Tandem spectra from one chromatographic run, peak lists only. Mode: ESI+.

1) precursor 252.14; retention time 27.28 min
104.1070 (100), 132.1020 (36), 136.0619 (12), 233.9720 (4)

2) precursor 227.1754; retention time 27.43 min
210.1683 (100), 120.0236 (10), 213.1031 (4), 181.9303 (4), 136.0056 (4), 183.9457 (2), 126.1321 (2), 58.0644 (2)

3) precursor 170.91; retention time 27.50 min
152.9034 (100), 120.0236 (97), 152.8630 (55), 58.0646 (23), 95.9929 (22), 129.9578 (22), 153.0907 (21), 123.1450 (19), 136.0056 (19), 98.0615 (19), 115.0755 (19), 65.9124 (15), 96.8742 (15), 136.9342 (15)

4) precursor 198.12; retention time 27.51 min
169.9301 (100), 195.9458 (41), 170.9141 (19), 193.9300 (19), 153.9113 (15), 171.9218 (13), 181.9174 (11), 154.1340 (10), 120.0236 (9), 181.0976 (8), 177.9351 (7), 180.9346 (7), 185.9014 (7), 195.9306 (5), 187.9406 (5), 179.9156 (4), 170.1540 (3), 179.9517 (3), 180.1380 (3), 152.9032 (2), 169.9065 (2)

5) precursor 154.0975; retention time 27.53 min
137.0710 (100), 111.0917 (24), 84.0807 (19), 126.1026 (12), 127.0867 (9), 137.0424 (4), 120.0236 (2)

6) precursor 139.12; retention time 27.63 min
121.0397 (100), 120.0236 (15), 139.1229 (13), 121.1013 (9), 58.0646 (4), 97.0650 (4), 67.9266 (4), 95.0493 (4), 98.9615 (4), 128.8861 (4), 65.9424 (3), 72.0260 (3), 111.0254 (3), 86.9648 (3), 62.9473 (3)

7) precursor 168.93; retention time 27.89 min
120.0237 (100), 136.0632 (52), 150.9144 (34), 151.0751 (31), 136.0065 (21), 151.0500 (19), 105.8549 (18), 51.9508 (16), 111.0270 (16), 141.0662 (15), 57.0763 (15), 56.0424 (14)

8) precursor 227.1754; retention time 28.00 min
210.1683 (100), 120.0236 (22), 213.1019 (6), 181.9301 (3), 209.9246 (3), 98.9286 (2), 120.1426 (2), 136.0057 (2)

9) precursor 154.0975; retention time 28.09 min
137.0710 (100), 111.0917 (26), 84.0807 (19), 126.1027 (11), 127.0867 (9), 137.0426 (4), 120.0238 (3)

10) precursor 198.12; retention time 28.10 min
169.9301 (100), 195.9459 (38), 193.9301 (23), 171.9219 (16), 170.9141 (15), 181.9176 (13), 185.9013 (10), 120.0236 (10), 153.9113 (9), 154.1339 (9), 181.0970 (8), 177.9354 (7), 180.9348 (7), 195.9304 (6), 187.9409 (6), 179.9152 (6), 180.0208 (4), 170.1545 (2), 142.9616 (2)

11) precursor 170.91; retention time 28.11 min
120.0236 (100), 152.9035 (78), 152.8635 (39), 155.9738 (19), 154.0499 (16), 99.1001 (15), 132.1753 (15), 154.0579 (15), 57.9614 (15), 109.9246 (15), 74.9810 (14), 63.9761 (14), 143.0871 (13), 85.9825 (13), 151.1980 (13), 118.1301 (12), 111.1386 (12), 58.9278 (11)

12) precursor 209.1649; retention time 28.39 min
139.0867 (100), 100.1121 (87), 209.1649 (82), 127.0866 (66), 190.9333 (26), 110.0601 (10), 192.1384 (9), 120.0236 (8), 83.0855 (5), 96.0808 (4), 84.0806 (4), 122.0600 (2), 82.0650 (2), 167.9107 (2)

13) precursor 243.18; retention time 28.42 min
193.1385 (100), 215.1516 (18), 173.1229 (10), 123.1169 (3), 196.9535 (3), 199.8529 (3), 197.9613 (3)

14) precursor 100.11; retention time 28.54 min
72.0681 (100), 84.0777 (6), 63.9406 (6), 75.8727 (5)

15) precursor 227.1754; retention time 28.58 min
210.1683 (100), 120.0237 (11), 213.1023 (5), 181.9297 (5), 183.9457 (4), 200.0952 (3), 101.1153 (3), 58.0647 (2), 154.1855 (2), 147.9352 (2), 152.1155 (2), 120.9470 (2), 175.8500 (2), 132.0511 (2), 80.8749 (2), 68.9599 (2)

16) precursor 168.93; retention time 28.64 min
120.0236 (100), 136.0634 (58), 150.9145 (45), 136.0057 (23), 72.0408 (17), 125.9735 (17), 72.8995 (16), 122.1548 (15), 147.9877 (15), 162.1777 (15), 142.9529 (15), 66.9422 (15), 118.0100 (14), 60.9515 (14), 152.1847 (14), 92.9676 (14)

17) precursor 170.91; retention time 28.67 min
120.0237 (100), 152.9034 (58), 129.9585 (21), 76.0695 (11), 92.0262 (11), 135.8968 (11), 76.8724 (11), 108.9218 (10), 125.8730 (9)

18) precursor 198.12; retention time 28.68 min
169.9301 (100), 195.9458 (41), 120.0236 (23), 193.9301 (20), 170.9141 (19), 153.9115 (10), 171.9219 (9), 154.1341 (9), 180.9346 (9), 181.9175 (8), 195.9306 (8), 177.9352 (7), 185.9011 (6), 187.9408 (6), 181.0974 (5), 179.9154 (4), 180.1382 (3), 180.0210 (3), 169.9059 (3), 180.1022 (3), 179.9512 (2), 152.9033 (2), 121.1245 (2), 119.9965 (2)

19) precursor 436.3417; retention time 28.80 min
391.2844 (100), 120.0237 (12), 324.9133 (10), 322.9168 (9), 323.9196 (7), 396.9534 (4), 393.0292 (4), 141.9343 (3), 401.0518 (3), 243.0909 (3), 261.9882 (3), 258.9972 (3), 165.1933 (2), 202.0909 (2), 236.7542 (2)

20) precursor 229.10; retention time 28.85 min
108.0444 (100), 210.1683 (42), 211.1716 (12), 200.0945 (5), 209.1648 (3)

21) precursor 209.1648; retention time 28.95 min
139.0867 (100), 100.1121 (89), 209.1650 (78), 127.0867 (66), 190.9333 (24), 110.0601 (10), 192.1383 (10), 96.0807 (6), 83.0854 (5), 120.0236 (4), 98.0964 (3), 82.0651 (3), 167.9169 (2)

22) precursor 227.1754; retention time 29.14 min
210.1682 (100), 120.0235 (13), 200.0949 (10), 181.9301 (5), 213.1030 (3), 200.0818 (3), 202.0894 (3), 100.1119 (3), 115.0169 (3), 221.1984 (2), 199.0879 (2), 118.0478 (2), 93.1286 (2), 168.0086 (2), 133.8419 (2), 101.1158 (2), 122.9212 (2), 90.9192 (2)

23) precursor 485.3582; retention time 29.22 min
302.1961 (100), 303.1996 (85), 425.3091 (23), 424.3055 (14), 184.1695 (13), 185.1729 (5), 386.2730 (5), 385.2680 (2)

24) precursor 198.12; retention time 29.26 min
169.9300 (100), 195.9458 (42), 193.9302 (20), 171.9219 (19), 170.9141 (19), 181.9176 (17), 153.9114 (15), 185.9012 (15), 180.9348 (11), 154.1340 (10), 181.0969 (9), 195.9302 (8), 177.9349 (7), 120.0237 (7), 187.9406 (4), 179.9151 (3), 169.9064 (3), 170.1539 (3), 179.9502 (3), 180.1386 (3), 164.9636 (2), 180.9085 (2), 128.1155 (2), 120.9700 (2), 181.9642 (2), 177.9189 (2), 89.9751 (2), 84.0010 (2)

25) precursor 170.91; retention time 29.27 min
120.0236 (100), 152.9034 (81), 152.8635 (51), 136.0056 (21), 153.0914 (19), 129.9584 (18), 65.9837 (15), 117.9850 (15), 167.1184 (14), 73.9124 (13), 95.0410 (13), 165.1732 (13), 51.0463 (12), 106.0321 (11)

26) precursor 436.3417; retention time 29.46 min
391.2844 (100), 324.9135 (21), 120.0236 (14), 322.9161 (12), 323.9200 (8), 392.8405 (5), 304.7637 (4), 215.0358 (3), 110.0094 (3), 138.0601 (3), 268.9647 (3), 337.3898 (3), 400.0292 (3), 138.8992 (3), 314.9551 (3), 254.1226 (3)

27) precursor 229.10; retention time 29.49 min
108.0444 (100), 210.1682 (47), 211.1717 (31), 209.1649 (9), 200.0944 (6), 212.0818 (4), 120.0236 (3), 100.1120 (3)

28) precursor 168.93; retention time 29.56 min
120.0236 (100), 136.0631 (58), 150.9148 (26), 136.0059 (24), 151.0502 (22), 125.0599 (20), 141.0660 (20), 123.0807 (17), 97.0525 (16), 132.0258 (15), 111.8776 (14)

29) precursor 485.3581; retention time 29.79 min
302.1961 (100), 303.1997 (82), 425.3092 (23), 184.1696 (15), 424.3056 (13), 185.1726 (6), 386.2729 (5), 385.2677 (2), 468.3518 (2)

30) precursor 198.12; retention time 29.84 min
169.9301 (100), 195.9458 (41), 193.9301 (20), 171.9218 (16), 153.9113 (16), 170.9142 (16), 181.9175 (14), 154.1338 (12), 185.9012 (11), 180.9353 (9), 120.0237 (7), 195.9306 (7), 177.9349 (7), 179.9151 (6), 181.0974 (4), 187.9407 (4), 152.9025 (3), 179.9508 (3), 180.1384 (3), 180.0201 (2), 180.1496 (2), 170.1535 (2)

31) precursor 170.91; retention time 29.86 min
152.9035 (100), 120.0237 (72), 152.8634 (46), 153.0910 (18), 128.0332 (13), 126.8875 (13), 63.9267 (12), 60.0184 (12), 120.9969 (12), 129.1256 (10)

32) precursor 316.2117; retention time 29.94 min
217.1265 (100), 216.1232 (64), 176.0918 (21), 177.0951 (17), 261.1527 (11), 120.0236 (6), 185.1730 (4), 159.0653 (4), 260.1494 (3), 160.0687 (3)

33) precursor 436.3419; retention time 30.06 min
391.2845 (100), 120.0236 (13), 322.9164 (13), 324.9133 (12), 391.2032 (7), 323.9201 (7), 210.9508 (5), 334.1597 (3), 423.9738 (3), 181.8237 (3), 370.1779 (3), 358.7766 (3), 234.1844 (3), 149.0996 (3), 332.0244 (3), 273.8807 (2), 341.7882 (2), 374.1798 (2), 381.2469 (2), 263.8278 (2)

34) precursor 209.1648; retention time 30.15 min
139.0867 (100), 209.1650 (85), 100.1121 (83), 127.0866 (64), 190.9333 (47), 110.0601 (11), 192.1383 (9), 120.0236 (8), 96.0807 (5), 167.9115 (4), 83.0855 (4), 98.0964 (2), 122.0599 (2), 84.0807 (2)

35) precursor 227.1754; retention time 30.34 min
210.1682 (100), 120.0236 (11), 181.9306 (2), 57.0818 (2), 74.8937 (2)

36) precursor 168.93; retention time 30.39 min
120.0236 (100), 136.0632 (48), 126.0551 (15), 151.0746 (11), 136.0061 (11), 143.8911 (11), 160.0320 (10), 160.2070 (9), 90.0779 (9), 74.0784 (9), 103.0640 (8)

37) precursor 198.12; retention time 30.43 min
169.9301 (100), 195.9458 (39), 170.9141 (25), 171.9220 (23), 193.9299 (22), 120.0236 (18), 153.9112 (17), 181.9175 (17), 185.9014 (16), 154.1339 (8), 179.9150 (8), 177.9353 (7), 181.0972 (6), 187.9405 (6), 180.0209 (5), 180.9346 (5), 182.0595 (5), 187.9169 (4), 136.0057 (3), 169.8659 (3), 91.1274 (3), 95.0652 (3), 119.9950 (3), 155.9816 (3), 171.0928 (3), 142.9814 (2), 179.8795 (2), 88.8790 (2)

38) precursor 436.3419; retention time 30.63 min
391.2842 (100), 324.9134 (17), 120.0235 (16), 322.9158 (10), 323.9182 (6), 387.7516 (4), 326.9099 (3), 306.8352 (3), 165.9377 (3), 315.6690 (3), 206.1416 (3)

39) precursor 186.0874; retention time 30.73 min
167.9173 (100), 120.0236 (47), 169.9063 (30), 168.9228 (24), 153.9113 (20), 171.9223 (15), 145.1045 (13), 108.0683 (12), 168.1026 (10), 112.9529 (9), 181.9178 (9), 168.0654 (9), 157.9797 (8), 156.7995 (8), 148.1133 (8), 74.9503 (8), 61.9272 (8), 68.9310 (6), 86.9085 (6), 64.0458 (6), 91.9365 (6)

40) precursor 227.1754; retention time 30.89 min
210.1682 (100), 120.0236 (20), 181.9300 (4), 200.0942 (3), 169.9301 (3), 201.9975 (3), 167.0617 (3), 65.9522 (3), 133.1531 (3), 203.9126 (2), 93.9370 (2), 159.0795 (2), 186.8924 (2), 84.0082 (2), 54.8913 (2), 178.1175 (2)

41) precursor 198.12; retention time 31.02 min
169.9300 (100), 195.9459 (36), 171.9218 (32), 181.9176 (21), 153.9112 (21), 185.9012 (21), 170.9140 (20), 193.9299 (17), 154.1339 (12), 120.0236 (11), 195.9308 (9), 177.9357 (8), 181.0968 (7), 180.9352 (7), 179.9155 (6), 169.9059 (6), 179.8506 (4), 180.1384 (4), 187.9407 (4), 180.0205 (4), 179.9508 (3), 152.9031 (3), 180.0655 (3), 119.0414 (3), 62.9947 (2), 175.8590 (2), 179.1038 (2), 171.0907 (2)

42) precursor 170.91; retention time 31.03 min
152.9035 (100), 120.0237 (59), 152.8631 (46), 153.0907 (13), 143.9743 (13), 138.9167 (12), 121.9947 (12), 128.9759 (12), 114.0941 (10)

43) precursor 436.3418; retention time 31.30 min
391.2843 (100), 322.9159 (20), 324.9129 (20), 120.0237 (14), 323.9191 (8), 391.1515 (5), 210.9502 (4), 145.9423 (3), 409.8279 (3), 251.0468 (3), 301.0623 (3), 341.1479 (3), 361.6885 (3), 148.0691 (3), 237.7405 (3), 211.9791 (3), 119.9915 (3), 306.2199 (3), 326.2468 (3), 152.0048 (3), 251.9246 (3), 331.9916 (3), 227.0955 (3), 140.8851 (3), 115.9613 (3)

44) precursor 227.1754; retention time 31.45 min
210.1683 (100), 120.0237 (6), 148.1655 (2), 181.9314 (2), 101.1159 (2)

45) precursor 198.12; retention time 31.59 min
153.1023 (100), 169.9300 (38), 195.9458 (13), 171.9219 (13), 154.0975 (12), 153.9112 (10), 193.9300 (9), 181.9176 (8), 185.9011 (7), 170.9139 (6), 120.0237 (5), 171.1131 (4), 177.9355 (4), 180.9349 (3), 154.1341 (3), 179.9152 (3), 181.0974 (2)

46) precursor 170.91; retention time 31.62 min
152.9033 (100), 120.0236 (60), 152.8631 (49), 136.0058 (22), 143.0860 (20), 155.0390 (20), 153.1021 (20), 141.9522 (19), 63.8954 (16), 155.8461 (15), 63.9583 (12), 52.8980 (12)

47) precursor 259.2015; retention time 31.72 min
209.1649 (100), 227.1755 (56), 259.2017 (19), 100.1121 (16), 210.1490 (15), 242.1751 (5), 117.1386 (4)

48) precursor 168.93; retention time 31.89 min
126.0549 (100), 120.0235 (99), 136.0632 (65), 141.0661 (53), 125.9736 (45), 127.0392 (39), 150.9147 (36), 151.0755 (34), 141.0912 (22), 99.0440 (19), 109.0651 (19), 56.9368 (18), 134.8577 (18), 105.1095 (18), 155.8272 (17), 151.1101 (17), 50.0745 (17), 67.9545 (16), 60.8998 (16), 55.9539 (16), 82.0975 (16), 115.9089 (15), 85.9412 (15), 95.0687 (15), 95.0670 (15)

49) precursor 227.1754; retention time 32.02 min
209.1647 (100), 227.1753 (27), 100.1120 (10), 117.1386 (3)

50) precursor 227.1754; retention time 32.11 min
210.1682 (100), 120.0236 (12), 181.9297 (3), 100.1120 (3), 169.9304 (3), 200.0952 (2)

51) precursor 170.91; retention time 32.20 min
152.9035 (100), 152.8633 (91), 120.0237 (74), 153.1018 (24), 153.0912 (23), 154.9064 (14), 65.9335 (14), 148.8250 (13), 88.8821 (13), 73.9724 (13), 94.9643 (13), 67.0591 (13), 96.0172 (13), 133.8775 (12), 122.0859 (12), 99.0265 (12), 106.9410 (12), 70.9249 (11)

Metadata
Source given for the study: environmental samples
Instrument: LTQ Orbitrap Velos Pro
Preparation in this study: Filtered stream water, nano-HPLC on in-house C18 column (ACN/water/formic acid gradient), LTQ Orbitrap Velos Pro, positive ESI, data-dependent top 5 CID MS2.
Health: hydraulic fracturing impacted
Material: stream water
Time: day 14
Setting: Alex Branch stream
Microcosm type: abiotic
Treatment: DBNPA biocide
Title: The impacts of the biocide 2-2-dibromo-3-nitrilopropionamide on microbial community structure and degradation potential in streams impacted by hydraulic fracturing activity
